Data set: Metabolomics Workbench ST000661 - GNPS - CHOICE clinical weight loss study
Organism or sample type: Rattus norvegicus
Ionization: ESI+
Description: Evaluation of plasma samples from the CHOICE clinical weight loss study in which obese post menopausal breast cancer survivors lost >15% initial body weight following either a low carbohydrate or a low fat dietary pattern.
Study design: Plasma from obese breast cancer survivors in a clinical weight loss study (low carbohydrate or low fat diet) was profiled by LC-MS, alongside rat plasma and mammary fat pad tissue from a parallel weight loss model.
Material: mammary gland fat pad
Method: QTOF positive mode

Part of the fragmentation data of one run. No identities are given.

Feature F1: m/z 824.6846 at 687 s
mz=523.471 | h=0.044
mz=551.503 | h=1.000
mz=579.533 | h=0.040

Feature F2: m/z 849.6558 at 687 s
mz=549.488 | h=0.105
mz=550.489 | h=0.187
mz=551.502 | h=0.212
mz=552.505 | h=0.392
mz=567.401 | h=0.021
mz=575.502 | h=0.452
mz=576.506 | h=1.000
mz=577.516 | h=0.056
mz=578.521 | h=0.090
mz=603.531 | h=0.052
mz=604.536 | h=0.082
mz=849.655 | h=0.883

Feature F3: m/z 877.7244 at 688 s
mz=265.251 | h=0.024
mz=575.501 | h=0.122
mz=576.505 | h=0.214
mz=577.518 | h=0.557
mz=578.521 | h=1.000
mz=579.531 | h=0.107
mz=580.534 | h=0.170
mz=597.482 | h=0.032
mz=602.519 | h=0.023
mz=603.532 | h=0.387
mz=604.536 | h=0.779
mz=606.550 | h=0.027
mz=849.655 | h=0.045
mz=860.781 | h=0.048
mz=877.725 | h=0.988

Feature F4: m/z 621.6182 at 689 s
mz=57.039 | h=0.008
mz=71.090 | h=0.010
mz=85.104 | h=0.010
mz=113.130 | h=0.006
mz=179.071 | h=0.010
mz=195.036 | h=0.037
mz=243.103 | h=0.006
mz=297.152 | h=0.006
mz=354.217 | h=0.007
mz=355.227 | h=0.007
mz=425.331 | h=0.007
mz=427.361 | h=0.010
mz=565.454 | h=0.028
mz=603.537 | h=0.012
mz=619.643 | h=0.028
mz=621.617 | h=1.000

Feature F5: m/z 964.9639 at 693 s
mz=550.490 | h=0.084
mz=551.494 | h=0.055
mz=577.517 | h=0.307
mz=578.522 | h=0.801
mz=579.524 | h=0.636
mz=606.554 | h=0.093
mz=607.559 | h=0.086
mz=662.615 | h=0.097
mz=663.624 | h=0.316
mz=664.631 | h=0.724
mz=665.635 | h=0.863
mz=689.641 | h=0.169
mz=690.646 | h=0.721
mz=691.650 | h=1.000
mz=693.664 | h=0.034
mz=718.677 | h=0.054
mz=719.683 | h=0.091
mz=961.847 | h=0.044

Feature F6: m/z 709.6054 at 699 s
mz=151.077 | h=0.020
mz=165.092 | h=0.110
mz=177.093 | h=0.020
mz=191.107 | h=0.025
mz=203.107 | h=0.028
mz=205.123 | h=0.029
mz=231.139 | h=0.018
mz=265.263 | h=0.019
mz=399.330 | h=0.013
mz=427.357 | h=0.140
mz=428.354 | h=0.015
mz=429.379 | h=0.023
mz=430.376 | h=0.011
mz=445.328 | h=0.014
mz=445.368 | h=0.084
mz=557.524 | h=0.025
mz=691.605 | h=0.021
mz=709.613 | h=1.000

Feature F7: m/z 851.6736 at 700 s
mz=549.489 | h=0.021
mz=550.496 | h=0.030
mz=551.503 | h=0.256
mz=552.506 | h=0.458
mz=576.510 | h=0.034
mz=577.519 | h=0.517
mz=578.523 | h=1.000
mz=606.552 | h=0.026
mz=834.760 | h=0.029

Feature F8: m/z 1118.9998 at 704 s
mz=483.454 | h=0.008
mz=539.478 | h=0.008
mz=573.488 | h=0.007
mz=599.502 | h=0.014
mz=601.519 | h=0.066
mz=769.711 | h=0.011
mz=795.722 | h=0.009
mz=819.724 | h=0.065
mz=821.738 | h=0.105
mz=845.743 | h=0.010
mz=847.750 | h=0.007
mz=998.788 | h=0.006
mz=1028.841 | h=0.007
mz=1033.915 | h=0.020
mz=1083.977 | h=0.009
mz=1101.976 | h=0.121
mz=1115.444 | h=0.008
mz=1119.005 | h=1.000

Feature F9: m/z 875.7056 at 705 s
mz=263.238 | h=0.030
mz=265.253 | h=0.020
mz=575.503 | h=0.536
mz=576.507 | h=0.941
mz=577.518 | h=0.482
mz=578.522 | h=0.828
mz=601.518 | h=0.501
mz=602.522 | h=1.000
mz=603.535 | h=0.042
mz=604.537 | h=0.087
mz=690.649 | h=0.033
mz=840.748 | h=0.024
mz=858.760 | h=0.196
mz=873.000 | h=0.022

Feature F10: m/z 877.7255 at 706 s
mz=265.252 | h=0.008
mz=575.502 | h=0.043
mz=576.505 | h=0.083
mz=577.517 | h=0.213
mz=578.522 | h=0.398
mz=579.529 | h=0.047
mz=580.532 | h=0.068
mz=597.481 | h=0.020
mz=602.518 | h=0.010
mz=603.533 | h=0.153
mz=604.537 | h=0.317
mz=606.556 | h=0.011
mz=621.486 | h=0.014
mz=860.779 | h=0.015
mz=874.944 | h=0.009
mz=875.005 | h=0.009
mz=877.726 | h=1.000

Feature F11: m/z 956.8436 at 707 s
mz=165.092 | h=0.083
mz=428.364 | h=0.010
mz=429.371 | h=0.032
mz=527.480 | h=0.013
mz=528.477 | h=0.206
mz=599.500 | h=0.009
mz=601.515 | h=0.015
mz=656.562 | h=0.007
mz=657.578 | h=0.014
mz=659.588 | h=0.013
mz=674.661 | h=0.006
mz=676.668 | h=0.007
mz=938.765 | h=0.006
mz=939.828 | h=0.012
mz=953.854 | h=0.005
mz=956.842 | h=1.000

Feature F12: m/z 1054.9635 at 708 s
mz=195.037 | h=0.033
mz=577.516 | h=0.028
mz=599.505 | h=0.103
mz=601.517 | h=0.028
mz=603.535 | h=0.121
mz=605.558 | h=0.020
mz=689.642 | h=0.022
mz=715.656 | h=0.044
mz=717.673 | h=0.201
mz=719.691 | h=0.027
mz=743.688 | h=0.041
mz=755.685 | h=0.046
mz=757.706 | h=0.214
mz=783.723 | h=0.022
mz=996.901 | h=0.065
mz=1016.965 | h=0.021
mz=1037.943 | h=0.073
mz=1054.974 | h=1.000

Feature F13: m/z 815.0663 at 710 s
mz=232.986 | h=0.050
mz=264.268 | h=0.033
mz=324.906 | h=0.050
mz=340.899 | h=0.021
mz=411.050 | h=0.026
mz=427.012 | h=0.637
mz=445.019 | h=0.070
mz=603.030 | h=1.000
mz=605.083 | h=0.022
mz=621.039 | h=0.955
mz=797.054 | h=0.625
mz=815.065 | h=0.390

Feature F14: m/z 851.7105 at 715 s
mz=550.489 | h=0.026
mz=551.503 | h=0.255
mz=552.507 | h=0.436
mz=576.507 | h=0.026
mz=577.518 | h=0.516
mz=578.522 | h=1.000

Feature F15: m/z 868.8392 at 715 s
mz=262.254 | h=0.138
mz=264.268 | h=0.026
mz=547.472 | h=0.026
mz=571.474 | h=0.023
mz=573.488 | h=0.014
mz=579.533 | h=0.012
mz=580.534 | h=0.025
mz=586.590 | h=0.016
mz=597.480 | h=0.020
mz=599.509 | h=0.021
mz=601.517 | h=0.012
mz=612.608 | h=0.150
mz=614.619 | h=0.015
mz=623.493 | h=0.013
mz=851.703 | h=0.018
mz=853.722 | h=0.084
mz=866.066 | h=0.011
mz=868.845 | h=1.000

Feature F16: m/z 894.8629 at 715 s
mz=262.254 | h=0.093
mz=264.270 | h=0.053
mz=392.391 | h=0.009
mz=573.485 | h=0.012
mz=597.487 | h=0.048
mz=599.502 | h=0.036
mz=612.607 | h=0.115
mz=613.490 | h=0.006
mz=614.502 | h=0.008
mz=614.624 | h=0.056
mz=621.483 | h=0.006
mz=621.582 | h=0.010
mz=859.702 | h=0.006
mz=868.761 | h=0.006
mz=876.710 | h=0.007
mz=877.726 | h=0.036
mz=892.013 | h=0.009
mz=894.862 | h=1.000

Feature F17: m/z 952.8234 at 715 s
mz=262.254 | h=0.015
mz=315.268 | h=0.012
mz=601.511 | h=0.011
mz=602.527 | h=0.022
mz=603.533 | h=0.091
mz=605.551 | h=0.037
mz=614.624 | h=0.011
mz=651.532 | h=0.040
mz=653.551 | h=0.114
mz=654.566 | h=0.019
mz=655.565 | h=0.028
mz=867.739 | h=0.012
mz=894.732 | h=0.013
mz=894.759 | h=0.016
mz=894.876 | h=0.027
mz=934.755 | h=0.012
mz=935.799 | h=0.094
mz=952.828 | h=1.000

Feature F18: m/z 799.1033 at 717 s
mz=217.018 | h=0.572
mz=393.038 | h=0.021
mz=411.047 | h=1.000
mz=523.467 | h=0.073
mz=524.475 | h=0.102
mz=525.477 | h=0.111
mz=551.502 | h=0.058
mz=552.507 | h=0.080
mz=553.513 | h=0.054
mz=587.060 | h=0.079
mz=605.027 | h=0.027
mz=605.071 | h=0.286
mz=799.107 | h=0.119

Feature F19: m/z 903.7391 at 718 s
mz=601.518 | h=0.048
mz=602.523 | h=0.088
mz=603.533 | h=0.198
mz=604.536 | h=0.360
mz=605.548 | h=0.047
mz=606.552 | h=0.078
mz=621.483 | h=0.013
mz=623.499 | h=0.019
mz=630.553 | h=0.010
mz=855.736 | h=0.009
mz=886.790 | h=0.034
mz=900.853 | h=0.008
mz=903.742 | h=1.000

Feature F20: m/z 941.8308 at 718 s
mz=59.065 | h=0.045
mz=325.208 | h=0.011
mz=601.515 | h=0.020
mz=602.520 | h=0.014
mz=603.536 | h=0.070
mz=604.533 | h=0.088
mz=606.554 | h=0.018
mz=621.487 | h=0.019
mz=639.495 | h=0.011
mz=853.596 | h=0.024
mz=856.716 | h=0.012
mz=856.747 | h=0.060
mz=859.769 | h=0.018
mz=881.741 | h=0.039
mz=883.767 | h=0.014
mz=903.740 | h=0.174
mz=923.757 | h=0.017
mz=941.829 | h=1.000

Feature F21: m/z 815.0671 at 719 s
mz=324.906 | h=0.043
mz=427.014 | h=0.614
mz=445.023 | h=0.035
mz=560.986 | h=0.029
mz=603.030 | h=1.000
mz=621.040 | h=0.869
mz=681.100 | h=0.024
mz=797.059 | h=0.610
mz=815.062 | h=0.559

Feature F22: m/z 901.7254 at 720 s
mz=599.502 | h=0.044
mz=600.506 | h=0.089
mz=601.519 | h=0.531
mz=602.523 | h=1.000
mz=603.534 | h=0.336
mz=604.537 | h=0.601
mz=621.486 | h=0.023
mz=866.767 | h=0.024
mz=884.776 | h=0.219
mz=898.936 | h=0.026

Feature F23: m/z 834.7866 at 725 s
mz=184.075 | h=0.039
mz=239.237 | h=0.037
mz=263.241 | h=0.058
mz=535.468 | h=0.196
mz=537.488 | h=0.704
mz=547.468 | h=0.147
mz=547.510 | h=0.056
mz=549.487 | h=0.120
mz=550.497 | h=0.054
mz=551.501 | h=0.944
mz=561.488 | h=1.000
mz=563.501 | h=0.096
mz=575.505 | h=0.945
mz=577.519 | h=0.073
mz=578.533 | h=0.040
mz=579.536 | h=0.116
mz=589.521 | h=0.160
mz=817.697 | h=0.049

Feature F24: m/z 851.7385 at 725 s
mz=549.486 | h=0.021
mz=550.490 | h=0.031
mz=551.503 | h=0.248
mz=552.507 | h=0.436
mz=577.519 | h=0.489
mz=578.522 | h=1.000
mz=606.554 | h=0.023

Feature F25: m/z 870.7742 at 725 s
mz=263.238 | h=0.024
mz=264.270 | h=0.023
mz=337.275 | h=0.021
mz=549.484 | h=0.053
mz=571.471 | h=0.084
mz=573.488 | h=1.000
mz=575.502 | h=0.173
mz=577.515 | h=0.029
mz=578.519 | h=0.041
mz=597.488 | h=0.117
mz=599.502 | h=0.607
mz=601.516 | h=0.053
mz=614.624 | h=0.027
mz=625.517 | h=0.022
mz=835.716 | h=0.030
mz=851.712 | h=0.024
mz=853.729 | h=0.326

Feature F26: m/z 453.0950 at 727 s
mz=217.019 | h=0.299
mz=259.066 | h=1.000
mz=453.098 | h=0.248

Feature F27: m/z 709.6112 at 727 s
mz=165.090 | h=0.151
mz=177.092 | h=0.025
mz=191.108 | h=0.016
mz=203.106 | h=0.028
mz=205.124 | h=0.036
mz=231.136 | h=0.017
mz=399.321 | h=0.019
mz=427.357 | h=0.176
mz=428.359 | h=0.025
mz=429.369 | h=0.039
mz=443.308 | h=0.015
mz=445.333 | h=0.029
mz=445.365 | h=0.124
mz=446.369 | h=0.016
mz=557.534 | h=0.031
mz=681.613 | h=0.021
mz=691.605 | h=0.024
mz=709.614 | h=1.000

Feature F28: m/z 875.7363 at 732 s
mz=263.236 | h=0.031
mz=574.490 | h=0.020
mz=575.503 | h=0.496
mz=576.506 | h=0.961
mz=577.518 | h=0.476
mz=578.521 | h=0.816
mz=601.518 | h=0.453
mz=602.521 | h=1.000
mz=603.533 | h=0.045
mz=604.535 | h=0.090
mz=690.646 | h=0.030
mz=840.751 | h=0.032
mz=858.758 | h=0.196
mz=873.008 | h=0.037

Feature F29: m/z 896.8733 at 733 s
mz=263.238 | h=0.024
mz=575.503 | h=0.088
mz=597.487 | h=0.067
mz=599.503 | h=1.000
mz=601.518 | h=0.070
mz=614.623 | h=0.025
mz=623.503 | h=0.022
mz=861.731 | h=0.022
mz=879.741 | h=0.358
mz=893.923 | h=0.022
mz=896.875 | h=0.161

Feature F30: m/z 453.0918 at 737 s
mz=217.018 | h=0.354
mz=259.065 | h=1.000
mz=453.093 | h=0.215

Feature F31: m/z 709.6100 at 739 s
mz=165.091 | h=0.128
mz=177.096 | h=0.018
mz=191.105 | h=0.020
mz=203.109 | h=0.028
mz=205.127 | h=0.033
mz=217.120 | h=0.014
mz=231.141 | h=0.022
mz=245.151 | h=0.018
mz=399.325 | h=0.015
mz=427.357 | h=0.255
mz=428.362 | h=0.024
mz=429.360 | h=0.031
mz=429.373 | h=0.027
mz=445.367 | h=0.194
mz=445.403 | h=0.017
mz=576.500 | h=0.015
mz=691.604 | h=0.018
mz=709.612 | h=1.000

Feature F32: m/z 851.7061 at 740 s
mz=549.488 | h=0.022
mz=550.487 | h=0.036
mz=551.503 | h=0.253
mz=552.507 | h=0.450
mz=553.505 | h=0.025
mz=576.509 | h=0.029
mz=577.519 | h=0.531
mz=578.522 | h=1.000

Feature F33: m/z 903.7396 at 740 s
mz=601.518 | h=0.029
mz=602.521 | h=0.045
mz=603.533 | h=0.113
mz=604.538 | h=0.207
mz=605.545 | h=0.030
mz=606.553 | h=0.038
mz=621.485 | h=0.009
mz=623.500 | h=0.016
mz=886.792 | h=0.016
mz=900.875 | h=0.008
mz=903.742 | h=1.000

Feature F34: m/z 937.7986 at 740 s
mz=59.065 | h=0.018
mz=580.530 | h=0.016
mz=603.532 | h=0.040
mz=604.541 | h=0.057
mz=605.556 | h=0.019
mz=606.555 | h=0.016
mz=623.494 | h=0.020
mz=663.640 | h=0.014
mz=797.619 | h=0.015
mz=849.661 | h=0.090
mz=852.717 | h=0.041
mz=855.737 | h=0.161
mz=877.721 | h=0.040
mz=879.741 | h=0.214
mz=903.738 | h=0.153
mz=919.736 | h=0.062
mz=920.730 | h=0.020
mz=937.805 | h=1.000

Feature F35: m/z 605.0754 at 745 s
mz=217.018 | h=1.000
mz=411.046 | h=0.827
mz=587.055 | h=0.026
mz=605.075 | h=0.081

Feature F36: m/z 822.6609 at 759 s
mz=521.456 | h=0.039
mz=522.460 | h=0.021
mz=523.472 | h=0.507
mz=524.475 | h=0.038
mz=525.478 | h=0.039
mz=548.475 | h=0.044
mz=549.487 | h=1.000
mz=551.502 | h=0.247
mz=576.506 | h=0.044
mz=577.518 | h=0.588
mz=605.547 | h=0.038
mz=822.653 | h=0.201

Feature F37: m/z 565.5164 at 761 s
mz=71.088 | h=0.016
mz=116.968 | h=0.034
mz=195.036 | h=0.228
mz=268.950 | h=0.032
mz=310.998 | h=0.049
mz=329.009 | h=0.114
mz=353.050 | h=0.036
mz=371.055 | h=0.730
mz=565.518 | h=1.000

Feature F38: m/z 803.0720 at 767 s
mz=217.018 | h=0.035
mz=393.036 | h=1.000
mz=609.046 | h=0.390
mz=803.072 | h=0.314

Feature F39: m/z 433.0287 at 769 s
mz=195.036 | h=0.021
mz=217.019 | h=0.137
mz=239.000 | h=1.000
mz=239.086 | h=0.020
mz=433.027 | h=0.342

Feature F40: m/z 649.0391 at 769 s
mz=238.999 | h=0.292
mz=352.879 | h=0.051
mz=397.055 | h=0.034
mz=433.014 | h=0.050
mz=455.010 | h=1.000
mz=630.992 | h=0.243
mz=649.035 | h=0.185

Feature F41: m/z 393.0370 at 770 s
mz=116.968 | h=0.019
mz=149.022 | h=0.014
mz=195.035 | h=0.060
mz=199.027 | h=0.008
mz=199.048 | h=0.008
mz=201.042 | h=0.010
mz=217.017 | h=0.350
mz=230.890 | h=0.008
mz=232.983 | h=0.012
mz=272.970 | h=0.009
mz=293.000 | h=0.009
mz=306.926 | h=0.107
mz=310.157 | h=0.007
mz=314.984 | h=0.015
mz=332.953 | h=0.012
mz=350.990 | h=0.019
mz=376.259 | h=0.013
mz=393.036 | h=1.000

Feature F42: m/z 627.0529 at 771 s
mz=217.018 | h=0.145
mz=238.242 | h=0.024
mz=239.000 | h=1.000
mz=348.873 | h=0.033
mz=348.926 | h=0.030
mz=353.049 | h=0.045
mz=393.035 | h=0.470
mz=411.050 | h=0.025
mz=433.027 | h=0.762
mz=450.978 | h=0.092
mz=540.889 | h=0.027
mz=568.937 | h=0.024
mz=609.046 | h=0.507
mz=627.055 | h=0.234

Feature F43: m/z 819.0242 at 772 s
mz=217.021 | h=0.046
mz=393.036 | h=1.000
mz=431.011 | h=0.176
mz=448.988 | h=0.072
mz=449.019 | h=0.045
mz=519.453 | h=0.090
mz=521.460 | h=0.152
mz=547.471 | h=0.049
mz=601.523 | h=0.179
mz=603.032 | h=0.111
mz=607.020 | h=0.387
mz=624.974 | h=0.085
mz=625.032 | h=0.526
mz=627.002 | h=0.100
mz=633.592 | h=0.073
mz=774.896 | h=0.051
mz=801.044 | h=0.171
mz=801.067 | h=0.117

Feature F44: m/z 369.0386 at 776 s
mz=90.919 | h=0.016
mz=108.929 | h=0.036
mz=116.968 | h=0.191
mz=128.968 | h=0.032
mz=157.000 | h=0.111
mz=182.842 | h=0.047
mz=193.022 | h=0.099
mz=195.036 | h=0.408
mz=206.877 | h=0.028
mz=217.025 | h=0.025
mz=224.887 | h=0.074
mz=266.923 | h=0.021
mz=268.134 | h=0.021
mz=284.948 | h=0.029
mz=286.966 | h=0.051
mz=326.993 | h=0.233
mz=351.033 | h=0.137
mz=369.037 | h=1.000

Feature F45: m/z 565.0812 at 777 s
mz=116.969 | h=0.031
mz=195.036 | h=0.263
mz=268.950 | h=0.034
mz=310.997 | h=0.056
mz=329.008 | h=0.147
mz=353.044 | h=0.031
mz=371.055 | h=1.000
mz=565.082 | h=0.083

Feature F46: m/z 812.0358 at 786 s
mz=441.988 | h=0.114
mz=515.901 | h=0.045
mz=575.956 | h=0.035
mz=618.003 | h=1.000
mz=812.031 | h=0.271

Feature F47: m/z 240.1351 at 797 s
mz=84.082 | h=0.095
mz=85.043 | h=0.270
mz=113.074 | h=0.030
mz=116.970 | h=0.095
mz=127.088 | h=0.595
mz=139.085 | h=0.044
mz=155.118 | h=0.066
mz=158.021 | h=0.047
mz=163.078 | h=0.048
mz=170.084 | h=0.029
mz=195.036 | h=0.168
mz=195.055 | h=0.044
mz=195.122 | h=0.094
mz=198.095 | h=0.031
mz=198.107 | h=0.071
mz=198.148 | h=0.071
mz=223.118 | h=0.070
mz=240.135 | h=1.000

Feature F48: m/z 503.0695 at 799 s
mz=59.067 | h=0.141
mz=116.969 | h=0.263
mz=134.979 | h=0.031
mz=195.036 | h=1.000
mz=253.085 | h=0.198
mz=253.105 | h=0.061
mz=309.042 | h=0.277
mz=398.904 | h=0.038
mz=443.001 | h=0.030
mz=445.017 | h=0.101
mz=476.058 | h=0.109
mz=503.069 | h=0.594

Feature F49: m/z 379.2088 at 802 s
mz=55.059 | h=0.023
mz=57.076 | h=0.051
mz=84.081 | h=0.031
mz=101.061 | h=0.062
mz=113.132 | h=0.033
mz=116.970 | h=0.093
mz=119.070 | h=0.027
mz=149.024 | h=1.000
mz=194.098 | h=0.026
mz=195.036 | h=0.228
mz=214.954 | h=0.104
mz=236.141 | h=0.047
mz=249.075 | h=0.068
mz=257.000 | h=0.049
mz=261.148 | h=0.040
mz=296.174 | h=0.021
mz=318.994 | h=0.132
mz=319.201 | h=0.022

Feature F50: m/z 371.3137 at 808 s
mz=116.969 | h=0.529
mz=118.984 | h=0.028
mz=129.057 | h=0.022
mz=134.978 | h=0.050
mz=159.016 | h=0.028
mz=184.856 | h=0.060
mz=195.036 | h=1.000
mz=252.956 | h=0.023
mz=268.950 | h=0.114
mz=295.002 | h=0.023
mz=310.997 | h=0.128
mz=329.008 | h=0.287
mz=353.043 | h=0.085

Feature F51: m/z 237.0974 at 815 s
mz=88.939 | h=0.054
mz=98.977 | h=0.023
mz=114.954 | h=0.053
mz=116.969 | h=1.000
mz=134.979 | h=0.083
mz=152.989 | h=0.027
mz=195.036 | h=0.769

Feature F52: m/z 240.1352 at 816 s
mz=59.052 | h=0.040
mz=84.086 | h=0.058
mz=85.043 | h=0.284
mz=116.969 | h=0.075
mz=127.088 | h=0.604
mz=128.055 | h=0.052
mz=138.967 | h=0.036
mz=158.014 | h=0.104
mz=181.099 | h=0.046
mz=195.036 | h=0.132
mz=195.122 | h=0.075
mz=198.088 | h=0.050
mz=198.098 | h=0.070
mz=198.124 | h=0.059
mz=198.157 | h=0.033
mz=222.105 | h=0.031
mz=223.117 | h=0.039
mz=240.137 | h=1.000
